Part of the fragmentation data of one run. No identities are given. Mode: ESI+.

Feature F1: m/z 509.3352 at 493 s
peak_mz	norm. int.
327.2024	2
447.3433	4
448.2902	100
465.3202	4
466.3084	99
491.3568	15

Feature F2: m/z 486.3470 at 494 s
peak_mz	norm. int.
155.0111	4
216.0637	3
247.1885	4
314.3325	8
345.3277	100

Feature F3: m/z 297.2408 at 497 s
peak_mz	norm. int.
296.1428	1
296.2009	1
296.2956	100
296.3224	1
296.3374	2
297.1589	1
297.2413	62
297.2990	27

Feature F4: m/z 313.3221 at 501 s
peak_mz	norm. int.
268.2641	54
313.3222	100

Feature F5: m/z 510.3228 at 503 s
peak_mz	norm. int.
184.0408	3
409.2040	100
448.2910	17
449.3072	5
466.3019	15
467.3745	7
491.3282	3
492.3434	11
493.4688	3

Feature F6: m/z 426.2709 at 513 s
peak_mz	norm. int.
105.0702	100
106.0735	71
107.0770	11
224.1181	3
226.1326	3
253.1516	2
302.1630	3
303.1683	4
330.1972	4
331.1981	7

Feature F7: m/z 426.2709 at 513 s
peak_mz	norm. int.
104.9941	13
106.0232	11
225.1219	18
226.0789	40
227.0715	21
301.1474	20
302.1469	90
303.1531	100
330.1887	6
331.2086	9

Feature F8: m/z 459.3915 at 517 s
peak_mz	norm. int.
159.0864	8
369.3351	100
401.4454	3
403.3803	5
417.4209	2
427.5119	3
440.6689	2
441.3990	19
442.3623	52

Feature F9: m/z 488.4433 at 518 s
peak_mz	norm. int.
159.1605	12
347.3713	13
367.1862	2
369.2528	100
400.3790	3
401.1732	5
427.4980	18
428.4219	2
430.3958	2
469.7263	11
470.5429	51
471.4700	9

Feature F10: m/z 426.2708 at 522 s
peak_mz	norm. int.
105.0711	11
106.0433	9
225.1339	20
226.1772	42
227.1858	20
301.2216	20
302.2269	87
303.2009	100
303.8284	3
330.3108	5
331.2658	13

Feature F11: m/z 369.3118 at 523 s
peak_mz	norm. int.
128.0842	49
159.0511	69
189.1171	3
254.2725	6
280.2179	100
287.1699	7
301.2711	19
308.3091	17
310.7191	11
311.3640	8
325.3279	3
327.2101	15
333.1962	8
334.3575	3
335.1906	3
341.0169	10
351.3253	18
352.3776	19

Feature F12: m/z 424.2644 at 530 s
peak_mz	norm. int.
105.0534	11
225.1327	35
301.1842	100
329.1969	8
407.3933	2

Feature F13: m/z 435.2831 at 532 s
peak_mz	norm. int.
114.0731	6
124.9020	6
155.8342	7
156.1386	100
211.7673	7
226.8389	6
230.2182	6
240.9838	6
259.0742	6
433.1992	6

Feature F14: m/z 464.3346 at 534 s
peak_mz	norm. int.
145.9361	5
156.1386	21
166.9417	4
171.1397	5
214.2384	4
235.0709	4
292.3002	100
310.3115	48
324.0278	5
338.1373	5
338.7555	5
373.4244	4
390.2782	14
446.3024	24

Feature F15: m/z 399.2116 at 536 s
peak_mz	norm. int.
199.0243	23
255.2626	7
279.2701	10
299.1777	100
300.3046	13
309.2533	16
317.1723	12
325.1538	6
338.3913	9
339.2995	53
340.3677	6
341.3240	8
357.3614	10
362.4478	6
363.4056	6
380.4469	41
381.3573	88
382.3714	8

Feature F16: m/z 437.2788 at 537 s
peak_mz	norm. int.
91.0731	26
92.0097	25
97.1265	25
142.0053	30
154.9389	29
156.1382	100
165.0321	24
200.9116	26
241.0391	30
260.8089	32
266.0581	27
319.8558	30
354.0548	29
384.6888	26
385.7850	31
416.1576	28

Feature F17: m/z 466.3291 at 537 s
peak_mz	norm. int.
226.2606	5
241.1713	9
378.2985	14
379.2369	100
384.3207	3
423.3789	2
447.7158	3
448.3431	19
449.4272	11

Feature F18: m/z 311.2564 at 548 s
peak_mz	norm. int.
213.1541	3
237.2165	4
265.7857	2
268.2944	100
275.2890	2
279.3503	3

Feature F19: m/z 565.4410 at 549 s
peak_mz	norm. int.
240.2571	27
254.2841	5
271.9543	100
295.1784	7
403.3621	60
404.3792	10

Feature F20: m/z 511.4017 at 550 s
peak_mz	norm. int.
267.1861	6
268.1830	5
343.4051	4
347.1900	5
363.7095	20
364.3506	100
365.2697	5
391.3380	7
407.0383	5
424.4950	6
428.1498	4
429.2900	31
452.7976	10
453.5295	31
478.7339	6
492.5270	32
493.4880	84
494.5323	70

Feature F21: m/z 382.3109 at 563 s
peak_mz	norm. int.
117.1467	2
159.1504	3
173.1941	6
218.1269	2
255.2668	3
282.2911	8
283.3371	5
300.2289	100
322.3076	5
345.2159	3
350.3205	3
353.3395	2
363.2879	16
364.3480	16
365.3026	11

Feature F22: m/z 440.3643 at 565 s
peak_mz	norm. int.
226.1453	7
233.1826	7
240.1617	6
269.2972	10
283.3120	10
297.2349	32
310.3266	5
315.3312	5
334.3435	6
354.2808	6
365.1680	7
379.4033	10
382.3266	29
383.2175	7
404.4530	5
409.2794	6
422.4808	100
423.3635	9

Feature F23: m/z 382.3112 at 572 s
peak_mz	norm. int.
109.0239	3
115.1358	4
127.1658	5
173.1386	6
253.1790	6
279.3141	6
299.2346	14
300.3059	100
301.2415	20
310.2474	12
319.3109	4
321.3045	5
322.2964	26
323.3997	4
351.7253	4
363.4225	19
364.3724	99
365.3746	22

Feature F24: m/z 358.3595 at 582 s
peak_mz	norm. int.
106.0646	2
115.1172	12
130.0454	3
147.0921	5
233.1488	3
268.2933	9
269.3296	10
282.3336	5
295.3438	2
297.3136	37
302.3597	3
326.2679	2
339.4090	100
340.3958	30

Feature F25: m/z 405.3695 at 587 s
peak_mz	norm. int.
133.0446	20
151.1232	7
177.0750	15
195.1844	70
243.2262	11
255.2227	8
271.2982	16
285.1236	10
293.2093	10
299.1978	29
327.2369	100
345.3626	21
347.3065	12
363.2238	12
369.2357	39
373.2288	10
377.3771	10
387.2996	66

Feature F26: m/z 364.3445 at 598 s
peak_mz	norm. int.
254.3214	22
272.3339	100
290.3403	70
344.4247	2
345.4150	17
346.4131	60

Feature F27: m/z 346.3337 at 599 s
peak_mz	norm. int.
95.0486	3
96.0947	3
110.1489	4
111.1461	4
114.1436	2
121.1507	8
123.1559	2
129.0561	3
135.1427	8
136.1789	4
137.1778	2
149.1802	6
158.1822	4
252.2573	3
253.2640	9
270.2723	4
272.3304	100
328.4002	9

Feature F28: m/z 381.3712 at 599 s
peak_mz	norm. int.
108.8443	100
113.0966	58
126.0962	59
164.9543	57
207.1180	63
283.7311	62
298.8756	62
311.0990	58
341.2405	61
362.3151	76
379.8438	69

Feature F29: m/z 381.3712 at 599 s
peak_mz	norm. int.
105.0865	3
109.0472	3
173.1302	3
175.0526	2
213.2729	4
217.2521	3
237.1213	4
242.0868	3
253.1961	3
256.1172	4
267.2087	3
269.2016	2
273.3153	3
321.2892	7
345.4085	13
346.4089	29
363.3618	72
364.3604	100

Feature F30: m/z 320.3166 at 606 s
peak_mz	norm. int.
97.0231	40
104.9928	56
200.0512	46
208.8460	48
269.8245	44
288.1779	100

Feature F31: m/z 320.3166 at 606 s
peak_mz	norm. int.
86.1106	13
105.0869	11
114.9898	4
152.1200	3
170.2148	3
192.0063	2
197.1435	3
220.1898	3
221.1176	4
233.0021	4
264.3071	8
284.0659	8
288.2586	25
303.3231	100

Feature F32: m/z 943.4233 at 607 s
peak_mz	norm. int.
589.4916	32
617.3918	40
640.3925	30
648.6329	45
683.6879	30
685.5955	29
723.4346	30
759.7263	30
766.5627	36
815.5569	31
855.6841	33
858.6144	96
861.4506	77
883.7049	33
899.4553	29
909.9108	47
925.6586	82
926.6807	100

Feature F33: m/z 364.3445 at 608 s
peak_mz	norm. int.
99.1042	3
149.0379	2
254.2950	19
270.2155	4
271.3277	25
272.3088	100
290.3036	72
345.4014	18
346.3957	49

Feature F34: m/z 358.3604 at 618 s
peak_mz	norm. int.
115.1428	100
116.0803	35
130.1733	41
145.1490	25
169.1976	16
226.1530	15
256.2780	22
261.2383	22
266.2305	31
317.0893	23
341.4208	18
348.2509	17

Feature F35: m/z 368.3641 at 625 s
peak_mz	norm. int.
102.1011	44
161.0526	41
188.7972	44
309.2797	100
316.0855	47
327.0787	95

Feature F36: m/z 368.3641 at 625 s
peak_mz	norm. int.
144.1753	19
160.1362	20
168.1945	13
182.0641	18
209.1309	11
214.1205	9
227.1784	13
241.9037	14
252.2265	17
254.2809	10
255.2150	17
306.3804	13
309.3644	100
320.3493	12
327.1701	36
332.3095	12
336.2778	14
340.6782	9

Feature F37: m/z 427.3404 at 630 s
peak_mz	norm. int.
129.0087	26
252.9833	10
269.2669	81
287.2275	19
306.2568	23
307.3165	46
312.8780	10
324.3339	16
327.0206	11
367.2263	96
369.2881	18
382.1764	39
386.2751	35
391.3103	15
395.3366	9
408.4936	23
409.3799	100
410.4336	19

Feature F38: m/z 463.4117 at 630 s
peak_mz	norm. int.
92.0092	62
112.0158	64
144.0451	67
191.9091	62
227.2072	66
272.9763	63
296.2358	73
314.2327	68
323.9931	100
363.8783	70
401.2267	74

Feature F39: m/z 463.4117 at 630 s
peak_mz	norm. int.
109.1075	6
182.1196	9
209.2237	5
269.3317	5
293.3003	6
296.3705	17
340.3342	6
343.3496	9
381.3950	13
385.4167	8
400.3445	5
402.1416	11
403.3317	79
405.2853	14
427.2522	10
431.3867	6
445.4602	100
446.1689	47

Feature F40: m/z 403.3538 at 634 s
peak_mz	norm. int.
165.0439	17
166.9553	25
249.2397	17
284.2736	48
311.2394	19
312.3622	24
320.3679	19
329.2099	39
333.2015	29
343.2444	62
344.8845	22
359.2676	55
361.3277	20
365.3859	27
371.4004	37
385.3253	100
386.3315	34
389.3271	18

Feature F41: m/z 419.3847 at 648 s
peak_mz	norm. int.
133.1110	14
149.0660	24
181.2120	13
195.1699	18
269.1022	15
275.3411	27
285.2926	15
293.2326	33
315.2442	13
331.3620	12
351.6583	12
359.6557	36
363.2651	13
374.3225	20
375.4638	11
383.4302	12
401.1760	100
402.0913	24

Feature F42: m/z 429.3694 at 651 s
peak_mz	norm. int.
247.2443	14
304.2971	13
309.2706	22
311.3516	82
315.2109	11
341.0995	100
342.3352	13
346.2992	9
359.0072	10
369.2187	24
371.3076	34
384.2918	9
393.4397	10
397.3497	9
411.4539	46
412.4153	11
413.1458	12
419.6948	10

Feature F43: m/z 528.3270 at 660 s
peak_mz	norm. int.
105.0700	100
131.0856	3
133.0860	4
209.1328	29
225.1267	2
251.1439	3
310.2025	2
329.1904	3
405.2239	2
509.3933	7
510.3967	2

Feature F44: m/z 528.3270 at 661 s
peak_mz	norm. int.
131.0092	47
197.0506	15
207.1112	6
209.0822	96
225.0977	41
251.1561	23
301.1295	21
309.2107	7
329.1572	26
392.9103	13
405.1942	61
445.2357	7
509.3974	56
510.4629	31
511.4508	8
518.2687	9
519.1234	100
520.0462	10

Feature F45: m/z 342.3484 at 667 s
peak_mz	norm. int.
155.2008	81
168.8885	74
193.1468	77
241.0799	90
243.9902	95
245.1331	85
289.7419	87
289.8011	93
303.0932	83
304.1801	82
305.2914	100

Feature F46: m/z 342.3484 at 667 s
peak_mz	norm. int.
133.0924	9
162.0876	9
164.1263	15
186.1614	8
257.0030	25
268.2400	19
277.1093	10
281.1809	11
282.3194	50
283.3455	41
286.3096	41
292.3608	10
296.2668	32
308.1697	14
314.3091	20
324.2664	76
325.2805	100
333.7457	27

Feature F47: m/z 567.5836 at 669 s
peak_mz	norm. int.
255.2602	6
284.2808	100
300.2856	10
394.3841	6
398.3691	7
401.0773	8
451.1143	7
455.4186	10
479.3437	6
485.1852	36
493.3643	12
507.2170	10
508.6600	11
509.3336	23
521.3209	8
531.2448	10
549.3645	47
550.4540	15

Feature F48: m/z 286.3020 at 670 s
peak_mz	norm. int.
85.1133	3
117.1496	9
130.1264	3
156.0518	2
159.1019	3
240.2581	100
269.0511	7

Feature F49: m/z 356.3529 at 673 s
peak_mz	norm. int.
175.0028	19
188.9128	4
206.1798	3
224.0523	3
227.1808	4
228.0892	3
277.1399	4
300.1173	7
311.2689	2
324.3262	100
325.2979	28
336.7828	18
337.7592	39
356.3496	88

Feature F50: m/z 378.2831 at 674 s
peak_mz	norm. int.
100.1123	95
135.0808	100
378.2846	23

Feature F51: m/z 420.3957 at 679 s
peak_mz	norm. int.
128.1653	18
196.2487	14
212.2004	14
237.1526	16
265.2390	27
276.0496	26
277.2998	18
292.1477	16
338.1573	41
339.0263	40
353.0414	16
361.0463	15
362.1434	30
378.0312	18
390.3027	30
392.0533	16
402.2523	70
403.2004	100

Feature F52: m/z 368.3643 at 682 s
peak_mz	norm. int.
100.0760	4
130.1056	3
187.0989	4
197.2069	3
227.1979	4
239.2709	4
241.1986	8
245.2450	3
251.2530	5
255.3007	4
269.2645	100
302.7414	3
310.2948	6
322.3790	2
324.3667	29
326.3705	3
350.3327	26
351.2954	7

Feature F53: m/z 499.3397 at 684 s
peak_mz	norm. int.
151.0186	16
196.0034	13
267.2102	14
295.2343	35
325.2474	17
369.3098	13
378.3903	14
417.3442	66
418.1808	21
439.3343	31
440.8432	36
441.4829	32
454.3707	18
455.3766	12
456.3732	19
480.5681	70
481.5052	100
482.4835	60

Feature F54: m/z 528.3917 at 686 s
peak_mz	norm. int.
131.1266	2
265.2845	3
295.1907	100
330.3051	4
384.9799	2
405.2716	3
439.8422	4
440.8203	7
441.4320	9
445.4493	7
467.7794	4
470.5178	5
485.1957	4
509.6676	10
510.5311	20
511.3871	17
519.1559	41
519.9988	4

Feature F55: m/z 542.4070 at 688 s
peak_mz	norm. int.
264.3133	6
295.2077	100
396.3335	10
403.1492	4
417.8564	6
423.3305	45
441.4049	11
454.5323	5
457.1695	6
482.5452	4
484.3403	11
499.0965	4
500.5637	10
507.4001	8
508.5875	3
524.4023	27
525.4170	17
534.0209	5

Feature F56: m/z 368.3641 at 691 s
peak_mz	norm. int.
196.2140	18
230.9976	15
269.2396	100
284.0541	15
286.1699	23
287.1300	15
305.3141	15
306.2983	14
308.3263	13
309.3159	69
311.1093	18
312.3507	40
322.3472	14
324.3953	57
326.1735	21
326.9804	31
340.2762	15
350.2916	84

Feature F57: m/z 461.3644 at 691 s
peak_mz	norm. int.
318.1763	9
326.6614	13
355.7311	3
444.1953	27
452.7734	100

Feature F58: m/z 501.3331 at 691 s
peak_mz	norm. int.
90.0623	83
93.9252	92
100.0113	74
234.7487	80
301.9217	100
314.3669	85
338.8612	90

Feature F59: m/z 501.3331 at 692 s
peak_mz	norm. int.
271.1093	20
273.1907	29
296.0367	46
297.1067	39
327.2090	20
335.3145	22
345.3947	26
383.3373	27
402.3711	37
418.9345	20
425.2326	20
441.3101	39
455.5561	33
466.1240	20
469.5340	23
482.4365	47
483.3578	100
484.5627	75

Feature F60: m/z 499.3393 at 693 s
peak_mz	norm. int.
133.1292	13
332.2198	47
351.1057	12
357.1858	22
362.4107	14
383.2336	17
393.3369	26
394.2086	15
404.3033	35
407.0346	16
415.1213	12
425.1921	40
439.3173	32
441.4199	20
467.4447	24
481.6966	100
482.5590	61
490.4305	16

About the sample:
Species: Homo sapiens
MS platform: LTQ Orbitrap Velos
Preparation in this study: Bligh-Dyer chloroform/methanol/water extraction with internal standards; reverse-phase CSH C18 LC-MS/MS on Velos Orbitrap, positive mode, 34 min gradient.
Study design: Lipidomics of human HEK293T cells to see how SARS-CoV-2 changes host lipids. Cells were either infected with SARS-CoV-2 or mock-infected, or transfected with individual viral proteins or an empty vector control.
Time: 48 h
Material: cells
Strain: HEK293T
Title: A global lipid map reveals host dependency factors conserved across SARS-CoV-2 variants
